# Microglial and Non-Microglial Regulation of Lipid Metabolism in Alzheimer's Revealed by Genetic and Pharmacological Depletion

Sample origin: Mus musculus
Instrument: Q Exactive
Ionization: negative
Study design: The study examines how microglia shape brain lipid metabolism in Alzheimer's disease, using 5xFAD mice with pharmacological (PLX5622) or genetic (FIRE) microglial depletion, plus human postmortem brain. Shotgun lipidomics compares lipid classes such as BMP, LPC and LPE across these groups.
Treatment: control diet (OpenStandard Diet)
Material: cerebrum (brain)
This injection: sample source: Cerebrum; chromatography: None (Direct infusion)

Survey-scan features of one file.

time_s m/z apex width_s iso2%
225 941.802 5.1e4 2 -
225 868.948 4.9e4 3 -
225 720.516 4.8e4 3 75
225 758.931 4.7e4 7 -
225 575.945 4.6e4 5 -
225 694.954 4.4e4 3 -
225 809.935 4.4e4 3 -
225 806.495 4.4e4 2 -
225 574.313 4.3e4 2 -
225 857.466 4.2e4 2 -
225 909.547 4.1e4 2 -
225 833.515 4.1e4 2 -
225 881.516 4.1e4 2 -
225 878.602 4.0e4 2 -
225 610.449 3.9e4 6 -
225 859.930 3.8e4 4 -
225 695.475 3.7e4 6 -
225 608.950 3.7e4 3 -
225 934.940 3.6e4 2 -
225 859.521 3.5e4 3 -
225 743.439 3.5e4 6 -
225 784.547 3.5e4 2 -
225 726.437 3.5e4 5 -
225 750.933 3.5e4 7 -
225 871.947 3.5e4 2 -
225 983.810 3.5e4 6 -
225 806.529 3.4e4 3 -
225 679.358 3.4e4 2 -
225 594.961 3.3e4 2 -
225 816.529 3.2e4 2 -
225 723.261 3.2e4 4 -
225 891.922 3.1e4 4 -
225 681.471 3.0e4 3 -
225 800.930 3.0e4 7 -
225 867.928 3.0e4 6 -
225 850.927 3.0e4 3 -
225 773.530 3.0e4 2 -
225 600.511 3.0e4 2 -
225 574.955 2.9e4 3 -
225 742.954 2.9e4 3 -
225 841.924 2.9e4 5 -
225 676.440 2.8e4 8 -
225 962.970 2.8e4 6 -
225 757.384 2.8e4 2 -
225 863.562 2.8e4 2 -
225 768.954 2.8e4 2 -
225 887.475 2.7e4 5 -
225 900.923 2.7e4 6 -
225 765.565 2.6e4 2 -
225 780.948 2.6e4 6 -
225 740.940 2.5e4 2 -
225 724.986 2.5e4 3 -
225 924.926 2.5e4 4 -
225 844.559 2.4e4 2 -
225 641.946 2.4e4 5 -
225 927.933 2.4e4 5 -
225 812.537 2.4e4 5 -
225 830.531 2.4e4 2 -
225 769.500 2.4e4 2 -
225 822.577 2.4e4 3 -
225 854.495 2.3e4 4 -
225 786.563 2.3e4 4 -
225 737.491 2.3e4 4 -
225 784.936 2.2e4 4 -
225 651.947 2.2e4 7 -
225 827.941 2.2e4 4 -
225 971.940 2.1e4 7 -
225 860.635 2.1e4 3 -
225 827.455 2.0e4 6 -
225 809.550 1.9e4 3 -
225 802.513 1.9e4 6 -
225 840.562 1.9e4 3 -
225 727.545 1.9e4 2 -
225 943.425 1.9e4 7 -
225 758.531 1.9e4 3 -
225 892.530 1.8e4 5 -
225 852.573 1.8e4 4 -
225 747.978 1.8e4 5 -
225 702.963 1.8e4 6 -
225 634.335 1.7e4 2 -
225 888.847 1.7e4 10 -
225 661.544 1.7e4 6 -
225 841.531 1.7e4 4 -
225 702.513 1.6e4 2 -
225 782.495 1.6e4 6 -
225 552.191 1.6e4 5 -
225 712.368 1.6e4 14 -
225 772.985 1.6e4 3 -
225 942.420 1.6e4 4 -
225 749.530 1.5e4 10 -
225 570.617 1.4e4 4 -
225 840.952 1.4e4 9 -
225 824.958 1.4e4 6 -
225 826.555 1.3e4 6 -
225 811.946 1.2e4 5 -
225 922.917 1.1e4 7 -
225 600.704 1.1e4 16 -
225 823.530 1.1e4 3 -
226 668.961 1.4e4 6 -
226 618.446 1.2e4 12 -
